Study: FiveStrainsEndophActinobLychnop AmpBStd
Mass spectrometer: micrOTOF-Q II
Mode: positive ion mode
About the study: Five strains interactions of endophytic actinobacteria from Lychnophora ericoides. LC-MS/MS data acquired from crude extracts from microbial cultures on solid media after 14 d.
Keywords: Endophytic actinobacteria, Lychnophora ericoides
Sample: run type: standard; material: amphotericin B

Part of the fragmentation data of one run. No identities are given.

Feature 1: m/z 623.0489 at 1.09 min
Dominant [> 50 %]: m/z 540.0015
Major [15–50 %]: m/z 393.9667 / 477.9865 / 558.0118 / 475.9889 / 455.9851 / 331.9550 / 413.9752 / 351.9565
Minor [4–15 %]: m/z 289.9444 / 415.9686 / 269.9417 / 290.9295 / 311.9470 / 309.9544 / 541.0015 / 287.9481 / 274.9343 / 373.9623 / 457.9841 / 247.9346 / 333.9467 / 329.9580 / 411.9811 / 291.9402 / 352.9442 / 248.9230 / 267.9446

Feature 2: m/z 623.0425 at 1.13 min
Dominant [> 50 %]: m/z 540.0032
Major [15–50 %]: m/z 477.9905 / 558.0140 / 475.9877 / 393.9700 / 455.9874 / 413.9780 / 331.9560 / 269.9444 / 351.9630
Minor [4–15 %]: m/z 289.9440 / 415.9712 / 287.9517 / 541.0045 / 290.9312 / 329.9597 / 274.9370 / 267.9431 / 311.9506 / 395.9636 / 245.9438 / 309.9568 / 247.9373 / 248.9215 / 332.9454 / 229.9288 / 352.9468 / 391.9745

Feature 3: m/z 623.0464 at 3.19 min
Dominant [> 50 %]: m/z 540.0032
Major [15–50 %]: m/z 477.9879 / 558.0137 / 475.9891 / 393.9705 / 455.9855 / 413.9762 / 351.9638 / 331.9574 / 415.9734
Minor [4–15 %]: m/z 289.9462 / 541.0095 / 329.9637 / 373.9647 / 248.9743 / 274.9373 / 269.9430 / 291.9435 / 309.9583 / 349.9637 / 245.9430 / 287.9519 / 229.9294 / 395.9695 / 290.9337 / 391.9756 / 247.9357 / 457.9828

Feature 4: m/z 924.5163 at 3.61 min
Dominant [> 50 %]: m/z 743.4013 / 313.1670
Major [15–50 %]: m/z 725.3900 / 689.3720 / 671.3556 / 707.3802 / 744.4016 / 267.1794 / 337.1813 / 726.3922 / 193.0948 / 690.3683 / 672.3613 / 653.3472 / 321.1393 / 211.1028 / 587.2962 / 569.2854 / 297.1355
Minor [4–15 %]: m/z 551.2748 / 229.1114 / 708.3845 / 269.1409 / 745.4088 / 303.1288 / 423.2035 / 353.1902 / 405.1963

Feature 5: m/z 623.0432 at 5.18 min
Dominant [> 50 %]: m/z 540.0054
Major [15–50 %]: m/z 393.9723 / 477.9922 / 558.0170 / 475.9905 / 289.9488 / 455.9852 / 331.9564 / 413.9774 / 351.9623 / 415.9741 / 287.9514
Minor [4–15 %]: m/z 309.9566 / 269.9433 / 247.9395 / 541.0096 / 353.9568 / 311.9516 / 290.9359 / 333.9501 / 457.9860 / 349.9661 / 411.9823 / 291.9454 / 373.9684 / 329.9633 / 243.9485 / 274.9341

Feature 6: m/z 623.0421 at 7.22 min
Dominant [> 50 %]: m/z 540.0038 / 623.0341
Major [15–50 %]: m/z 393.9717 / 558.0183 / 475.9945 / 289.9467 / 477.9876 / 331.9568 / 455.9883 / 413.9812 / 351.9645
Minor [4–15 %]: m/z 287.9509 / 415.9725 / 269.9452 / 349.9665 / 457.9874 / 290.9339 / 329.9639 / 353.9596 / 274.9423 / 247.9440 / 267.9450 / 311.3001 / 395.9702 / 340.3592 / 414.9659 / 333.9550 / 496.0015

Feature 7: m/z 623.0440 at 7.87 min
Dominant [> 50 %]: m/z 540.0076 / 623.0351
Major [15–50 %]: m/z 558.0173 / 393.9723 / 477.9946 / 340.3612 / 289.9483 / 455.9872 / 413.9799 / 475.9922 / 311.3023 / 331.9594 / 415.9724
Minor [4–15 %]: m/z 269.9433 / 349.9683 / 287.9507 / 329.9638 / 243.9489 / 541.0101 / 290.9319 / 341.3636 / 311.9573 / 333.9580 / 414.9695 / 358.3690 / 292.9283 / 351.9647 / 274.9417

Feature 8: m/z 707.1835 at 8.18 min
Dominant [> 50 %]: m/z 705.4714

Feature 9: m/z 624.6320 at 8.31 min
Dominant [> 50 %]: m/z 622.0353
Major [15–50 %]: m/z 540.0084
Minor [4–15 %]: m/z 624.6318 / 340.3635 / 311.3005 / 623.0426 / 393.9741 / 351.9663 / 477.9987 / 312.3025 / 475.9954 / 558.0206 / 415.9750
Trace [≤ 4 %]: m/z 341.3690 / 455.9932 / 331.9593 / 269.9438 / 413.9805 / 287.9545 / 247.9387 / 329.9683

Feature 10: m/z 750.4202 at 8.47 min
Dominant [> 50 %]: m/z 709.3794
Major [15–50 %]: m/z 711.3806 / 710.3864
Minor [4–15 %]: m/z 693.3539 / 712.3732 / 695.3427
Trace [≤ 4 %]: m/z 694.3635

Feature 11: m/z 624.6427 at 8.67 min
Dominant [> 50 %]: m/z 622.0263
Major [15–50 %]: m/z 311.2967 / 340.3582 / 623.0283
Minor [4–15 %]: m/z 312.3026 / 540.0036 / 341.3648 / 393.9700 / 358.3705 / 477.9887 / 289.9456 / 455.9911 / 475.9813 / 287.9511 / 351.9561 / 331.9590 / 329.9633

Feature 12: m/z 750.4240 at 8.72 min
Dominant [> 50 %]: m/z 709.3753
Major [15–50 %]: m/z 711.3718 / 710.3810
Minor [4–15 %]: m/z 712.3798 / 693.3409 / 694.3477 / 695.3348
Trace [≤ 4 %]: m/z 487.1780 / 655.3342

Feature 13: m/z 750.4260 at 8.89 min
Dominant [> 50 %]: m/z 709.3782
Major [15–50 %]: m/z 711.3768 / 710.3828
Minor [4–15 %]: m/z 712.3818 / 693.3466 / 694.3493 / 695.3463
Trace [≤ 4 %]: m/z 387.2054

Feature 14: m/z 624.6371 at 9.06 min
Dominant [> 50 %]: m/z 622.0300
Major [15–50 %]: m/z 311.2981 / 340.3600 / 623.0350
Minor [4–15 %]: m/z 540.0065 / 341.3665 / 413.9803 / 312.3025 / 455.9879 / 558.0182
Trace [≤ 4 %]: m/z 393.9766 / 331.9570 / 477.9922 / 269.9451 / 358.3706

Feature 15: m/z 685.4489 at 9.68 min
Dominant [> 50 %]: m/z 685.4344

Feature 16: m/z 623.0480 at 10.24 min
Dominant [> 50 %]: m/z 311.2969 / 340.3581
Major [15–50 %]: m/z 540.0047 / 475.9868 / 393.9651 / 477.9836 / 413.9798 / 558.0076

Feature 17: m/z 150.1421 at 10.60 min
Dominant [> 50 %]: m/z 135.1169 / 150.1402 / 134.1096
Minor [4–15 %]: m/z 136.1201
Trace [≤ 4 %]: m/z 148.1260

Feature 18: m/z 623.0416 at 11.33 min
Dominant [> 50 %]: m/z 623.0326 / 540.0085
Major [15–50 %]: m/z 558.0190 / 393.9711 / 477.9923 / 413.9784 / 331.9565 / 475.9922 / 455.9890 / 289.9487 / 351.9659 / 415.9772
Minor [4–15 %]: m/z 274.9355 / 311.9503 / 290.9307 / 541.0082 / 287.9489 / 269.9413 / 248.9238 / 353.9606 / 349.9649 / 245.9410 / 395.9636 / 333.9548 / 267.9458 / 309.9577 / 373.9682 / 329.9634
